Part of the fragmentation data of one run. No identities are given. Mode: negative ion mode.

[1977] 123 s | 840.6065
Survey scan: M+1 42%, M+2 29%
strong (>30%): 764.5294 766.5358
medium (5-30%): 719.4601 720.4707 778.5427
weak (<5%): 693.4346

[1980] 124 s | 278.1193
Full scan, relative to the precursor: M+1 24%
strong (>30%): 61.9891
medium (5-30%): 79.9590 80.9675 97.0076 103.0449 104.0516 112.0182 122.9753 124.0076 136.0075 140.0125 148.0361 165.0084 234.0789

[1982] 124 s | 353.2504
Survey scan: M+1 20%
strong (>30%): 155.0681 179.1427
medium (5-30%): 111.0831 122.9753 125.0960 127.0748 135.0798 161.1304 169.0859 185.0860
weak (<5%): 59.0140 96.9605 123.0860 141.0904 167.1090 199.1292 295.1911

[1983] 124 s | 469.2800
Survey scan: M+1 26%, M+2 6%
strong (>30%): 255.2306 451.2387
medium (5-30%): 122.9784 152.9961 195.0061 213.0207
weak (<5%): 137.9879 155.0699

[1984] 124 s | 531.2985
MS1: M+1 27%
strong (>30%): 303.2322
medium (5-30%): 78.9169 255.2351 335.3000 472.2273 487.2445
weak (<5%): 152.9961 245.0428 259.2426 451.2476

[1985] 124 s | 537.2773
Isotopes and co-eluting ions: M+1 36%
strong (>30%): 478.2318 493.2529
medium (5-30%): 122.9722 137.9862 153.0014 259.2471 303.2371 309.2795 455.2267 487.2538 531.2775
weak (<5%): 61.9936 140.0058 180.0354 205.0202 235.0259 335.3103 419.1341 452.3110 460.2146 465.2144 475.2432 501.2532 535.6073

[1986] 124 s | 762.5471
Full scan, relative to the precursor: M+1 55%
strong (>30%): 301.2142
medium (5-30%): 257.2237 281.2472 478.2871
weak (<5%): 493.2498

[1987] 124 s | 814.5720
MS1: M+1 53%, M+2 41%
strong (>30%): 693.4536 740.5138 764.5183
medium (5-30%): 61.9880 255.2306 275.1996 301.2191 667.4243 694.4643 737.4920 739.5161 752.5125 762.5030
weak (<5%): 277.2176

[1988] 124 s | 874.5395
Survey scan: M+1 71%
strong (>30%): 122.9753 693.4536 740.5215 752.5203 764.5106
medium (5-30%): 94.9809 694.4606 737.5110 739.5007 762.5030 814.5220
weak (<5%): 79.9578 227.2048 255.2396 275.1996 277.2152 301.2240 419.2521 667.4569 724.5092 737.7477 738.5304 782.5282

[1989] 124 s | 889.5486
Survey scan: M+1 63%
strong (>30%): 137.9862
medium (5-30%): 738.5075 739.5161
weak (<5%): 122.9753 135.0471 815.5531 874.5006

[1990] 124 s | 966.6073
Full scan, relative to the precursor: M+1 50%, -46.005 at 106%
strong (>30%): 140.0141 172.0407 183.0213 215.0417 739.5199 889.6049 923.5510
medium (5-30%): 97.0034 112.0093 137.9895 139.0282 140.9953 184.0017 187.0316 205.0282 694.4384 736.5001 738.5380 750.5323 763.4851 792.5729 793.5068 793.6731 807.5903 813.4515 815.5531 816.5486 820.4807 825.5282 841.0203 848.4948 863.5514 881.4586 889.3199 891.5256 922.5349

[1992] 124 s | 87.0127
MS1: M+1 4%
strong (>30%): 41.0068 41.9999
medium (5-30%): 45.9969 58.9773

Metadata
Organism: Haliotis discus hannai
MS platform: ABI Sciex 5600 TripleTOF
Material: hepatopancreas
Treatment: 31 °C acute heat for 3 hours
Acclimation: 30 °C for 62 days
Method: negative ion mode, HILIC
Run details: heat exposure: group H exposure to 31°C for 3hours; chromatography: HILIC; Acquity UPLC BEH Amide (100 x 2.1mm, 1.7µm)
Project: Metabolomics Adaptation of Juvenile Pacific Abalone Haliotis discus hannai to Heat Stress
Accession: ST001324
